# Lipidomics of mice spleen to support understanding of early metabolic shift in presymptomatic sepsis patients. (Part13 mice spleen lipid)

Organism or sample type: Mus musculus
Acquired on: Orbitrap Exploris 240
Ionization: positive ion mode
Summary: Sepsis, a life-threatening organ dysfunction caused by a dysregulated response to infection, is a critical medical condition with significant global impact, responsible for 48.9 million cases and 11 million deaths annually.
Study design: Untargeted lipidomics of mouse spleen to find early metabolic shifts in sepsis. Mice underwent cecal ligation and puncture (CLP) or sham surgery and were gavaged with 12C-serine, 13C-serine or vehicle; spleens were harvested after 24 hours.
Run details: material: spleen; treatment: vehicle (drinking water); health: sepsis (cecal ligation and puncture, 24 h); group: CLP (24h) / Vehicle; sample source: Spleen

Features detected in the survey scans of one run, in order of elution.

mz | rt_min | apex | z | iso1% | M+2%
632.539 | 13.83 | 1.8e5 | - | - | -
1426.226 | 13.83 | 1.8e5 | - | - | -
1142.221 | 13.84 | 1.0e6 | 1 | 84 | 79
1218.254 | 13.84 | 8.9e5 | 1 | 114 | -
774.602 | 13.84 | 6.0e5 | 1 | 47 | -
1428.225 | 13.84 | 3.1e5 | 1 | 97 | 77
900.650 | 13.84 | 3.0e5 | - | - | -
1370.162 | 13.84 | 2.7e5 | 1 | 121 | -
696.239 | 13.84 | 2.4e5 | - | - | -
1140.735 | 13.84 | 1.9e5 | - | - | -
633.507 | 13.84 | 1.8e5 | - | - | -
1346.237 | 13.84 | 1.8e5 | - | - | -
1279.223 | 13.85 | 2.0e6 | 1 | 109 | 81
1078.285 | 13.85 | 1.6e6 | - | - | -
848.638 | 13.85 | 1.6e6 | 1 | 58 | 34
1278.222 | 13.85 | 1.5e6 | - | - | -
792.670 | 13.85 | 1.2e6 | 1 | 52 | -
1257.106 | 13.85 | 6.2e5 | 1 | 115 | 106
869.755 | 13.85 | 4.7e5 | 1 | 62 | -
1159.361 | 13.85 | 4.2e5 | 1 | 102 | 46
1244.132 | 13.85 | 3.5e5 | 1 | 89 | -
1198.140 | 13.85 | 2.8e5 | 1 | 91 | 68
1158.364 | 13.85 | 2.7e5 | - | - | -
950.199 | 13.85 | 2.3e5 | - | - | -
696.650 | 13.85 | 2.3e5 | - | - | -
1204.239 | 13.86 | 1.9e6 | 1 | 103 | 90
659.502 | 13.86 | 1.1e6 | 1 | 43 | 18
789.684 | 13.86 | 8.7e5 | 1 | 52 | -
1103.318 | 13.86 | 7.7e5 | - | - | -
855.740 | 13.86 | 7.1e5 | 1 | 44 | 29
1263.193 | 13.86 | 6.2e5 | - | - | -
766.655 | 13.86 | 6.0e5 | - | - | -
883.772 | 13.86 | 5.9e5 | 1 | 58 | -
666.603 | 13.86 | 5.2e5 | - | - | -
822.624 | 13.86 | 4.9e5 | - | - | -
706.497 | 13.86 | 4.5e5 | - | - | -
800.616 | 13.86 | 4.4e5 | - | - | -
837.681 | 13.86 | 4.2e5 | 1 | 52 | -
1039.250 | 13.86 | 3.6e5 | 1 | 83 | 88
1106.316 | 13.86 | 3.6e5 | - | - | -
950.801 | 13.86 | 3.5e5 | 1 | 81 | -
685.516 | 13.86 | 2.7e5 | - | - | -
955.758 | 13.86 | 2.6e5 | - | - | -
1322.325 | 13.86 | 2.6e5 | 1 | 105 | -
529.462 | 13.86 | 2.6e5 | - | - | -
922.771 | 13.86 | 2.5e5 | 1 | 60 | -
680.619 | 13.86 | 2.2e5 | - | - | -
556.442 | 13.86 | 2.2e5 | - | - | -
344.228 | 13.86 | 2.1e5 | - | - | -
757.638 | 13.86 | 2.1e5 | - | - | -
658.512 | 13.86 | 2.0e5 | - | - | -
664.588 | 13.87 | 6.6e5 | 1 | 45 | -
1444.380 | 13.87 | 5.1e5 | 1 | 129 | -
669.543 | 13.87 | 4.9e5 | - | - | -
1286.273 | 13.87 | 4.6e5 | 1 | 71 | -
1057.217 | 13.87 | 4.3e5 | - | - | -
1324.320 | 13.87 | 3.7e5 | 1 | 75 | 65
628.552 | 13.87 | 2.9e5 | 1 | 52 | -
1082.255 | 13.88 | 1.9e6 | 1 | 104 | 109
1069.240 | 13.88 | 6.4e5 | - | - | -
1268.268 | 13.88 | 5.4e5 | 1 | 84 | 87
1068.237 | 13.88 | 5.4e5 | - | - | -
1071.237 | 13.88 | 3.4e5 | - | - | -
698.255 | 13.89 | 2.0e6 | 1 | 63 | 49
684.570 | 13.90 | 1.8e6 | 1 | 50 | -
705.688 | 13.90 | 9.2e5 | - | - | -
824.616 | 13.90 | 3.5e5 | - | - | -
620.598 | 13.92 | 1.8e6 | - | - | -
723.532 | 13.92 | 1.0e6 | - | - | -
642.580 | 13.92 | 9.8e5 | 1 | 66 | -
827.699 | 13.92 | 6.5e5 | - | - | -
602.587 | 13.92 | 5.9e5 | - | - | -
1102.319 | 13.93 | 9.1e5 | 1 | 78 | -
750.558 | 13.93 | 7.1e5 | - | - | -
1341.335 | 13.93 | 5.6e5 | - | - | -
203.086 | 13.94 | 1.8e6 | - | - | -
355.070 | 13.94 | 1.4e6 | - | - | -
1187.307 | 13.94 | 1.2e6 | 1 | 84 | -
359.028 | 13.94 | 1.2e6 | - | - | -
681.484 | 13.94 | 1.2e6 | - | - | -
1310.197 | 13.94 | 1.1e6 | 1 | 104 | -
1117.334 | 13.94 | 9.4e5 | - | - | -
268.979 | 13.94 | 7.9e5 | - | - | -
1140.208 | 13.94 | 7.7e5 | 1 | 107 | -
1206.323 | 13.94 | 7.3e5 | - | - | -
305.091 | 13.94 | 6.7e5 | - | - | -
305.591 | 13.94 | 5.5e5 | - | - | -
304.300 | 13.94 | 5.5e5 | - | - | -
227.449 | 13.94 | 5.1e5 | - | - | -
429.089 | 13.94 | 5.0e5 | - | - | -
438.379 | 13.94 | 5.0e5 | - | - | -
1162.283 | 13.94 | 5.0e5 | - | - | -
445.120 | 13.94 | 3.9e5 | - | - | -
1172.306 | 13.95 | 2.1e6 | 1 | 84 | 93
1247.355 | 13.95 | 1.8e6 | - | - | -
299.062 | 13.95 | 1.3e6 | 1 | 23 | -
1185.308 | 13.95 | 1.1e6 | - | - | -
764.574 | 13.95 | 1.1e6 | 1 | 45 | -
1207.324 | 13.95 | 1.0e6 | - | - | -
1368.259 | 13.95 | 9.5e5 | 1 | 71 | 60
1366.261 | 13.95 | 8.3e5 | 1 | 78 | -
1285.273 | 13.95 | 6.8e5 | - | - | -
285.010 | 13.95 | 6.0e5 | - | - | -
1235.357 | 13.95 | 5.3e5 | - | - | -
1156.184 | 13.95 | 4.8e5 | 1 | 114 | -
558.421 | 13.95 | 4.2e5 | - | - | -
361.366 | 13.95 | 3.4e5 | - | - | -
1164.284 | 13.96 | 7.3e5 | 1 | 60 | -
1391.192 | 13.96 | 7.1e5 | - | - | -
684.203 | 13.96 | 5.3e5 | - | - | -
1284.276 | 13.96 | 4.1e5 | - | - | -
1387.290 | 13.97 | 6.5e5 | - | - | -
1298.235 | 13.97 | 5.3e5 | - | - | -
1102.394 | 13.97 | 3.9e5 | - | - | -
610.184 | 13.97 | 2.9e5 | - | - | -
549.507 | 13.97 | 2.7e5 | - | - | -
1069.368 | 13.98 | 1.8e6 | 1 | 84 | 56
1068.366 | 13.98 | 1.6e6 | - | - | -
828.649 | 13.98 | 1.6e6 | 1 | 57 | -
1082.375 | 13.98 | 1.1e6 | 1 | 82 | 68
936.306 | 13.98 | 1.0e6 | 1 | 67 | 65
833.605 | 13.98 | 9.3e5 | - | - | -
1445.256 | 13.98 | 9.2e5 | 1 | 68 | 51
983.296 | 13.98 | 8.2e5 | 1 | 83 | 68
1081.362 | 13.98 | 6.2e5 | - | - | -
998.290 | 13.98 | 6.0e5 | 1 | 90 | 87
1286.271 | 13.98 | 5.9e5 | 1 | 60 | -
751.560 | 13.98 | 5.6e5 | - | - | -
1264.205 | 13.98 | 4.6e5 | 1 | 99 | -
223.064 | 13.98 | 3.4e5 | - | - | -
758.222 | 13.98 | 3.0e5 | - | - | -
1253.221 | 13.98 | 2.7e5 | - | - | -
699.256 | 13.98 | 2.1e5 | - | - | -
564.644 | 13.99 | 1.5e6 | 1 | 48 | -
1113.340 | 13.99 | 1.3e6 | 1 | 102 | 63
1443.257 | 13.99 | 1.1e6 | - | - | -
1112.339 | 13.99 | 1.0e6 | - | - | -
982.297 | 13.99 | 8.1e5 | - | - | -
884.712 | 13.99 | 4.1e5 | - | - | -
1392.188 | 13.99 | 3.8e5 | - | - | -
664.587 | 14.00 | 4.5e5 | 1 | 49 | -
669.543 | 14.00 | 4.5e5 | - | - | -
1309.298 | 14.00 | 2.8e5 | - | - | -
760.463 | 14.00 | 2.7e5 | - | - | -
658.511 | 14.00 | 2.0e5 | - | - | -
686.440 | 14.01 | 5.7e5 | - | - | -
808.623 | 14.01 | 5.0e5 | 1 | 53 | -
803.671 | 14.01 | 4.2e5 | - | - | -
744.241 | 14.01 | 3.0e5 | 1 | 61 | -
966.316 | 14.01 | 2.8e5 | 1 | 88 | 74
1311.297 | 14.01 | 2.2e5 | - | - | -
572.437 | 14.01 | 2.0e5 | - | - | -
776.653 | 14.03 | 8.8e5 | 1 | 37 | -
774.565 | 14.03 | 1.9e5 | - | - | -
1415.226 | 14.03 | 1.8e5 | 1 | 138 | -
1218.255 | 14.04 | 1.8e6 | 1 | 104 | -
1140.734 | 14.04 | 1.3e6 | 1 | 81 | 34
1080.236 | 14.04 | 8.6e5 | 1 | 89 | 59
1118.331 | 14.04 | 8.5e5 | 1 | 64 | 27
1096.218 | 14.04 | 6.7e5 | 1 | 104 | 64
1079.238 | 14.04 | 5.7e5 | - | - | -
1197.138 | 14.04 | 5.3e5 | 1 | 83 | 107
1067.645 | 14.04 | 4.6e5 | 1 | 96 | 48
1040.255 | 14.04 | 3.1e5 | - | - | -
1217.236 | 14.04 | 2.9e5 | - | - | -
1039.249 | 14.04 | 2.5e5 | - | - | -
1177.036 | 14.04 | 2.0e5 | - | - | -
892.541 | 14.04 | 1.8e5 | - | - | -
1102.318 | 14.05 | 1.4e6 | 1 | 96 | 97
593.598 | 14.05 | 9.1e5 | 1 | 40 | -
1116.335 | 14.05 | 8.1e5 | - | - | -
1202.225 | 14.05 | 5.6e5 | 1 | 109 | -
1095.216 | 14.05 | 5.2e5 | - | - | -
1159.185 | 14.05 | 3.5e5 | 1 | 98 | 104
812.697 | 14.05 | 2.6e5 | - | - | -
615.580 | 14.05 | 2.3e5 | - | - | -
622.613 | 14.05 | 2.2e5 | - | - | -
668.619 | 14.05 | 2.0e5 | 1 | 60 | -
344.228 | 14.05 | 2.0e5 | - | - | -
295.957 | 14.05 | 1.9e5 | - | - | -
239.149 | 14.05 | 1.8e5 | - | - | -
666.687 | 14.06 | 9.6e5 | 1 | 50 | -
967.227 | 14.07 | 8.9e5 | 1 | 88 | 66
966.226 | 14.07 | 8.8e5 | - | - | -
828.686 | 14.07 | 3.3e5 | 1 | 49 | -
1479.243 | 14.07 | 2.8e5 | - | - | -
677.548 | 14.08 | 6.8e5 | 1 | 42 | -
878.699 | 14.08 | 5.6e5 | 1 | 52 | -
1000.288 | 14.08 | 4.6e5 | - | - | -
220.935 | 14.08 | 2.1e5 | - | - | -
672.593 | 14.09 | 7.0e5 | 1 | 46 | -
669.522 | 14.09 | 3.8e5 | - | - | -
693.521 | 14.09 | 3.5e5 | 1 | 68 | -
515.446 | 14.09 | 2.4e5 | - | - | -
655.565 | 14.09 | 2.2e5 | - | - | -
653.548 | 14.10 | 9.6e5 | 1 | 44 | -
884.713 | 14.10 | 8.5e5 | 1 | 74 | 33
648.593 | 14.10 | 6.6e5 | 1 | 59 | -
833.605 | 14.10 | 6.2e5 | 1 | 70 | -
631.565 | 14.10 | 5.9e5 | - | - | -
